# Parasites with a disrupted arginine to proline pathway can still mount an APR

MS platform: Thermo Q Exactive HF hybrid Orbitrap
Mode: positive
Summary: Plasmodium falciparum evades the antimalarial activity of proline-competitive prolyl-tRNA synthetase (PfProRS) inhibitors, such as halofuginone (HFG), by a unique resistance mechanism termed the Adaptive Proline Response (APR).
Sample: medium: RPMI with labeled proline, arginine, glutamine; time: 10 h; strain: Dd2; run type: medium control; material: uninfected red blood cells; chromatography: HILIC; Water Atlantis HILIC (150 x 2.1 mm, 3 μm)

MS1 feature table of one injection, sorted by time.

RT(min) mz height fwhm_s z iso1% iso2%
10.19 187.225 1.3e6 1 - - -
10.19 216.085 1.3e6 12 - - -
10.20 141.000 7.0e5 3 - - -
10.20 199.189 5.7e5 4 1 8 -
10.20 102.128 9.7e5 2 - - -
10.21 100.076 3.1e6 3 - - -
10.21 118.086 1.8e6 4 - - -
10.21 187.225 1.3e6 1 - - -
10.21 124.087 6.2e5 2 - - -
10.23 199.189 5.0e5 1 - - -
10.25 124.087 7.5e5 3 - - -
10.25 130.159 7.5e5 4 - - -
10.25 144.102 4.0e5 6 - - -
10.25 118.086 1.8e6 2 - - -
10.26 100.076 3.0e6 4 - - -
10.26 118.065 5.8e5 5 - - -
10.26 125.986 2.2e6 2 - - -
10.26 118.086 1.8e6 2 - - -
10.28 125.986 2.2e6 2 - - -
10.28 172.133 8.5e5 9 - - -
10.29 187.225 1.4e6 2 - - -
10.29 167.013 1.0e6 4 - - -
10.29 130.159 7.4e5 4 - - -
10.29 199.189 6.0e5 1 - - -
10.29 141.000 5.6e5 3 - - -
10.29 158.027 1.6e6 1 - - -
10.31 158.027 2.0e6 1 - - -
10.31 141.000 6.9e5 2 - - -
10.31 118.065 5.8e5 3 - - -
10.32 125.986 2.0e6 1 - - -
10.32 167.013 8.6e5 7 - - -
10.32 118.086 1.6e6 4 - - -
10.34 141.000 6.5e5 2 - - -
10.34 214.093 4.5e5 1 - - -
10.34 124.087 6.7e5 2 - - -
10.34 199.189 5.9e5 4 - - -
10.35 196.170 3.2e6 3 - - -
10.36 74.096 2.8e6 3 - - -
10.36 162.112 1.1e6 3 - - -
10.36 215.139 5.4e5 6 1 13 -
10.36 100.076 3.1e6 2 - - -
10.36 158.027 2.0e6 4 - - -
10.36 141.000 7.5e5 3 - - -
10.37 118.065 6.1e5 2 - - -
10.39 100.076 3.1e6 2 - - -
10.39 196.170 3.1e6 2 - - -
10.40 74.096 2.6e6 2 - - -
10.41 100.076 2.9e6 3 - - -
10.42 118.065 5.6e5 2 - - -
10.43 118.086 1.6e6 3 - - -
10.43 187.225 1.5e6 9 - - -
10.43 102.128 1.0e6 13 - - -
10.43 167.013 9.1e5 6 - - -
10.43 130.159 7.5e5 7 - - -
10.43 124.087 7.4e5 5 - - -
10.43 74.096 2.8e6 2 - - -
10.43 125.986 2.1e6 2 - - -
10.43 172.133 8.5e5 7 - - -
10.43 195.088 4.1e5 3 - - -
10.44 100.076 3.1e6 4 - - -
10.44 118.065 6.2e5 2 1 12 -
10.44 124.087 6.3e5 2 - - -
10.45 84.960 7.7e5 2 - - -
10.45 74.096 2.7e6 2 - - -
10.45 141.000 7.2e5 3 - - -
10.46 172.133 8.1e5 2 - - -
10.46 216.085 1.3e6 8 - - -
10.47 231.116 8.2e5 77 - - -
10.47 141.000 7.6e5 1 - - -
10.47 118.065 6.5e5 5 - - -
10.47 124.087 5.9e5 1 - - -
10.47 125.986 2.1e6 2 - - -
10.49 158.027 2.1e6 7 - - -
10.49 141.000 7.5e5 2 - - -
10.49 172.133 8.1e5 2 - - -
10.49 124.087 6.1e5 2 - - -
10.50 154.134 9.0e5 2 - - -
10.50 195.088 4.1e5 7 - - -
10.51 196.170 3.2e6 8 - - -
10.51 74.096 2.7e6 4 - - -
10.51 118.086 1.5e6 2 - - -
10.51 154.134 1.3e6 2 1 8 -
10.51 141.958 8.1e5 1 - - -
10.51 182.985 7.7e5 1 1 3 -
10.51 84.960 7.0e5 4 - - -
10.52 220.105 2.1e6 2 1 9 -
10.52 124.087 6.6e5 2 - - -
10.52 216.085 1.3e6 2 - - -
10.54 113.107 8.7e5 5 - - -
10.54 118.065 4.7e5 2 - - -
10.54 74.096 2.3e6 2 - - -
10.54 118.086 1.5e6 2 - - -
10.55 158.027 2.3e6 5 - - -
10.55 216.085 1.4e6 1 - - -
10.55 141.000 7.7e5 5 - - -
10.55 130.159 7.7e5 1 - - -
10.55 84.960 7.1e5 1 - - -
10.55 163.133 4.4e5 1 - - -
10.56 196.170 3.3e6 1 1 11 -
10.56 242.158 1.9e6 1 - - -
10.56 197.173 4.4e5 7 - - -
10.56 100.076 3.2e6 2 - - -
10.56 172.133 8.9e5 4 - - -
10.56 154.134 5.8e5 2 - - -
10.57 74.096 2.7e6 2 - - -
10.57 113.107 9.5e5 4 1 8 -
10.57 199.188 5.8e5 3 - - -
10.57 197.173 4.3e5 1 - - -
10.58 74.096 2.6e6 2 - - -
10.58 242.158 1.9e6 4 - - -
10.58 102.128 9.4e5 4 - - -
10.58 130.159 7.9e5 5 - - -
10.58 124.087 6.9e5 6 - - -
10.58 104.107 6.6e5 2 - - -
10.58 167.013 8.9e5 4 - - -
10.58 199.127 4.8e5 2 - - -
10.59 141.000 6.6e5 2 - - -
10.60 74.096 2.5e6 2 - - -
10.60 158.027 1.6e6 1 - - -
10.61 199.189 5.6e5 3 1 7 -
10.61 163.133 4.5e5 2 - - -
10.61 104.107 2.4e6 2 - - -
10.61 216.085 1.3e6 4 - - -
10.62 100.076 3.1e6 3 - - -
10.62 187.225 1.4e6 1 - - -
10.63 141.000 6.8e5 1 - - -
10.63 74.096 2.6e6 3 - - -
10.63 198.124 1.7e6 2 - - -
10.63 118.086 1.5e6 2 - - -
10.63 102.128 9.2e5 2 - - -
10.64 187.225 1.4e6 1 - - -
10.64 220.105 1.1e6 3 - - -
10.64 167.013 1.1e6 3 - - -
10.64 195.088 4.0e5 6 - - -
10.65 296.065 2.2e6 3 1 8 7
10.65 172.133 8.7e5 2 - - -
10.65 124.087 6.6e5 4 - - -
10.65 141.000 7.1e5 4 - - -
10.65 199.189 5.8e5 3 1 7 -
10.65 100.076 3.0e6 2 - - -
10.66 158.027 2.0e6 1 - - -
10.66 130.159 7.7e5 2 - - -
10.67 172.133 8.9e5 2 - - -
10.68 74.096 2.7e6 1 - - -
10.68 102.128 9.2e5 3 - - -
10.69 158.027 2.2e6 3 - - -
10.69 216.085 1.4e6 9 - - -
10.69 141.000 7.8e5 2 - - -
10.69 74.096 2.5e6 2 - - -
10.69 84.960 6.9e5 3 - - -
10.69 118.065 6.0e5 1 - - -
10.70 196.170 3.3e6 11 - - -
10.70 100.076 3.2e6 3 - - -
10.70 199.189 6.0e5 3 - - -
10.71 118.086 1.5e6 4 - - -
10.71 102.128 9.4e5 3 - - -
10.71 130.159 7.0e5 1 - - -
10.72 118.065 6.0e5 2 - - -
10.72 197.173 4.3e5 9 1 8 -
10.73 100.076 3.1e6 1 - - -
10.73 158.027 1.8e6 2 - - -
10.74 125.986 1.9e6 2 - - -
10.74 141.959 6.0e5 2 1 3 18
10.75 167.013 8.1e5 8 - - -
10.75 182.985 6.6e5 4 1 4 46
10.75 198.124 4.2e5 3 - - -
10.75 100.076 3.1e6 2 1 6 -
10.75 172.133 9.3e5 13 - - -
10.75 124.087 6.7e5 7 - - -
10.77 158.027 1.9e6 1 - - -
10.78 118.065 5.9e5 2 - - -
10.79 130.159 7.4e5 10 - - -
10.79 141.959 5.8e5 6 1 4 -
10.80 100.076 2.9e6 2 - - -
10.81 100.076 3.1e6 6 - - -
10.81 241.154 1.6e6 1 - - -
10.81 167.013 7.3e5 8 - - -
10.81 118.065 6.3e5 2 - - -
10.81 199.189 5.7e5 3 1 8 -
10.82 141.000 6.7e5 3 - - -
10.83 100.076 2.8e6 1 - - -
10.83 146.165 9.2e5 4 - - -
10.83 141.000 7.3e5 3 - - -
10.84 144.982 5.4e5 27 - - -
10.86 199.189 5.8e5 4 - - -
10.87 125.986 1.7e6 2 - - -
10.87 130.159 7.5e5 3 - - -
10.88 118.065 6.2e5 4 - - -
10.89 74.096 2.2e6 2 - - -
10.89 216.085 1.3e6 4 - - -
10.89 125.986 1.8e6 2 - - -
10.89 118.086 1.4e6 3 - - -
10.89 146.165 1.2e6 5 - - -
10.89 84.960 7.2e5 22 - - -
10.89 124.087 6.5e5 4 - - -
10.89 163.133 4.6e5 4 - - -
10.90 141.000 7.9e5 5 - - -
10.91 130.159 7.1e5 2 - - -
10.92 74.096 2.4e6 3 - - -
10.92 124.087 6.2e5 2 - - -
10.92 100.076 3.1e6 4 - - -
10.92 118.086 1.4e6 2 - - -
10.93 199.189 5.9e5 6 - - -
10.93 158.027 2.0e6 4 - - -
10.93 102.128 8.8e5 3 - - -
10.93 146.165 1.1e6 1 - - -
10.93 172.133 9.0e5 3 - - -
10.94 118.086 1.2e6 1 - - -
10.96 196.170 3.0e6 2 1 0 1
10.96 172.133 8.3e5 1 - - -
10.96 163.133 4.4e5 4 - - -
10.96 118.086 1.3e6 1 - - -
10.96 146.165 1.1e6 2 - - -
10.96 130.159 7.0e5 2 - - -
10.97 167.013 6.7e5 2 - - -
10.97 74.096 2.5e6 2 - - -
10.97 141.000 6.5e5 2 - - -
11.00 158.027 2.1e6 4 - - -
11.00 172.133 8.7e5 2 - - -
11.00 141.000 7.3e5 2 - - -
11.01 74.096 2.5e6 2 - - -
11.01 118.086 1.4e6 3 - - -
11.01 130.159 7.6e5 3 - - -
11.02 123.594 5.8e5 3 - - -
11.03 100.076 3.1e6 3 - - -
11.04 172.133 8.3e5 1 - - -
11.04 74.096 2.4e6 2 - - -
11.05 216.085 1.3e6 5 - - -
11.05 130.159 7.2e5 1 - - -
11.05 231.116 8.0e5 10 - - -
11.05 141.000 7.2e5 6 - - -
11.06 100.076 3.1e6 1 - - -
11.07 125.986 1.9e6 2 - - -
11.07 205.155 4.8e5 2 - - -
11.07 196.170 3.2e6 4 - - -
11.07 172.133 9.4e5 5 - - -
11.07 102.128 8.0e5 2 - - -
11.07 118.065 5.6e5 2 - - -
11.08 100.076 3.0e6 1 - - -
11.08 205.155 5.3e5 2 1 11 -
11.09 100.076 3.2e6 3 - - -
11.09 118.086 1.3e6 2 - - -
11.09 74.096 2.4e6 6 - - -
11.09 167.013 7.4e5 5 - - -
11.10 130.159 7.7e5 3 - - -
11.11 118.065 6.0e5 4 - - -
11.11 158.027 2.1e6 4 - - -
11.11 141.000 7.4e5 4 - - -
11.13 125.986 1.8e6 4 - - -
11.13 102.128 8.5e5 5 - - -
11.13 163.133 5.2e5 7 - - -
11.13 100.076 3.0e6 1 - - -
11.13 118.086 1.4e6 2 - - -
11.13 130.159 7.8e5 4 - - -
11.13 167.013 6.9e5 2 - - -
11.13 124.087 6.7e5 4 - - -
11.13 144.982 4.5e5 10 - - -
11.14 158.027 1.8e6 2 - - -
11.14 74.096 1.8e6 1 - - -
11.14 146.165 1.0e6 2 - - -
11.15 196.170 3.1e6 3 - - -
11.15 100.076 3.0e6 3 - - -
11.15 216.085 1.3e6 2 - - -
11.15 231.116 7.9e5 3 - - -
11.15 118.065 6.0e5 2 - - -
11.16 172.133 9.0e5 4 - - -
11.16 243.645 4.5e5 6 - - -
11.17 141.000 6.5e5 2 - - -
11.18 216.085 1.2e6 1 - - -
11.18 163.133 4.6e5 3 - - -
11.18 100.076 2.7e6 1 - - -
11.19 146.165 1.0e6 2 - - -
11.19 484.276 7.4e5 6 1 24 -
11.19 130.159 7.2e5 1 - - -
11.19 124.087 5.8e5 2 - - -
11.20 74.096 2.2e6 1 - - -
11.20 118.065 6.1e5 4 - - -
11.21 100.076 3.2e6 3 - - -
11.21 125.986 1.8e6 2 - - -
11.21 146.165 1.1e6 4 - - -
11.21 172.133 9.6e5 5 - - -
11.21 167.013 7.2e5 3 - - -
11.21 124.087 6.5e5 6 - - -
11.21 74.096 2.2e6 1 - - -
11.23 199.189 6.2e5 6 - - -
11.23 125.986 1.7e6 2 - - -
11.23 167.013 6.6e5 2 - - -
11.25 100.076 3.1e6 2 - - -
11.25 84.960 7.1e5 4 - - -
11.25 158.027 1.8e6 2 - - -
11.25 118.086 1.3e6 8 - - -
11.25 243.143 1.3e6 2 - - -
11.25 216.085 1.3e6 5 - - -
11.25 130.159 7.6e5 4 - - -
11.26 125.986 1.7e6 2 - - -
11.26 102.128 8.0e5 3 - - -
11.26 100.076 3.1e6 1 - - -
11.28 167.013 7.5e5 2 - - -
11.28 74.096 2.1e6 1 - - -
11.29 158.027 2.3e6 2 - - -
11.29 216.085 1.3e6 4 - - -
11.29 141.000 7.9e5 4 - - -
11.29 118.086 1.2e6 1 - - -
11.30 129.102 1.6e6 2 - - -
11.30 167.013 7.1e5 3 - - -
11.30 124.087 5.8e5 5 - - -
11.30 163.133 4.6e5 2 - - -
11.31 146.165 1.0e6 6 - - -
11.31 100.076 2.9e6 1 - - -
11.32 100.076 3.1e6 3 - - -
11.32 74.096 2.1e6 5 - - -
11.32 125.986 1.8e6 4 - - -
11.32 130.159 7.3e5 2 - - -
11.32 231.116 8.1e5 9 - - -
11.32 102.128 8.0e5 1 - - -
11.32 118.065 6.0e5 6 - - -
11.33 129.102 1.9e6 4 1 7 -
11.33 141.000 7.4e5 3 - - -
11.33 84.960 6.6e5 5 - - -
11.35 199.189 5.5e5 5 - - -
11.36 158.027 2.3e6 5 1 7 -
11.36 216.085 1.4e6 3 - - -
11.36 187.225 1.2e6 1 - - -
11.36 231.116 7.9e5 4 - - -
11.37 100.076 3.1e6 2 - - -
11.38 196.170 3.2e6 13 - - -
11.38 125.986 1.7e6 2 - - -
11.38 130.159 7.6e5 3 - - -
11.39 118.086 1.3e6 2 - - -
11.39 172.133 8.8e5 1 - - -
11.39 167.013 6.6e5 4 - - -
11.39 100.076 3.0e6 1 - - -
11.39 189.160 2.0e6 1 - - -
11.39 74.096 2.0e6 2 - - -
11.40 158.027 2.3e6 7 - - -
11.40 141.000 8.1e5 4 - - -
11.41 118.065 6.1e5 3 - - -
11.41 242.642 6.4e5 8 - - -
11.42 100.076 3.1e6 1 - - -
11.42 216.085 1.4e6 3 - - -
11.42 196.170 3.2e6 3 1 13 -
11.42 146.165 8.8e5 3 - - -
11.42 130.159 6.9e5 2 - - -
11.42 74.096 2.2e6 2 - - -
11.42 172.133 9.7e5 2 - - -
11.42 102.128 8.1e5 3 - - -
11.42 163.133 5.0e5 4 - - -
11.44 141.000 7.9e5 4 - - -
11.45 214.647 1.1e6 5 2 25 -
11.45 130.159 7.4e5 2 - - -
11.45 84.960 6.8e5 7 - - -
11.45 124.087 5.5e5 1 - - -
11.46 100.076 3.2e6 4 1 6 -
11.46 196.170 3.1e6 2 - - -
11.47 125.986 1.7e6 4 - - -
11.47 146.165 9.4e5 1 - - -
11.47 130.159 7.2e5 2 - - -
11.47 199.189 5.8e5 2 - - -
11.47 118.086 1.4e6 5 - - -
11.47 102.128 7.6e5 1 - - -
11.47 167.013 7.3e5 1 - - -
11.47 118.065 6.1e5 2 - - -
11.47 163.133 4.5e5 4 - - -
11.48 100.076 2.9e6 1 - - -
11.48 187.225 1.3e6 1 - - -
11.48 199.189 4.7e5 1 - - -
11.49 172.133 9.7e5 2 - - -
11.49 167.013 6.5e5 2 - - -
11.49 141.000 7.2e5 1 - - -
11.49 216.085 1.4e6 2 - - -
11.50 100.076 3.0e6 2 - - -
11.50 196.170 3.0e6 2 - - -
11.50 125.986 1.7e6 2 - - -
11.50 118.086 1.3e6 2 - - -
11.50 146.165 9.5e5 2 - - -
11.50 130.159 8.3e5 5 - - -
11.51 74.096 2.2e6 5 - - -
11.51 102.128 7.9e5 6 - - -
11.52 216.085 1.4e6 3 - - -
11.52 146.165 8.7e5 1 - - -
11.52 141.000 7.7e5 3 - - -
11.53 172.133 9.1e5 2 - - -
11.53 141.959 4.4e5 3 - - -
11.53 167.013 5.8e5 2 - - -
11.53 146.165 8.4e5 2 - - -
11.54 158.027 2.2e6 3 - - -
11.55 118.065 5.4e5 2 - - -
11.55 196.170 3.2e6 4 - - -
11.55 118.086 1.3e6 3 - - -
11.56 179.630 1.5e6 1 - - -
11.56 124.087 5.6e5 2 - - -
11.56 125.986 1.6e6 3 - - -
11.56 146.165 8.8e5 3 - - -
11.57 118.086 1.3e6 1 - - -
11.57 172.133 9.8e5 3 - - -
11.58 118.065 6.2e5 3 - - -
11.58 74.096 2.2e6 9 - - -
11.59 100.076 3.0e6 3 - - -
11.59 216.085 1.4e6 1 - - -
11.59 141.000 7.3e5 2 - - -
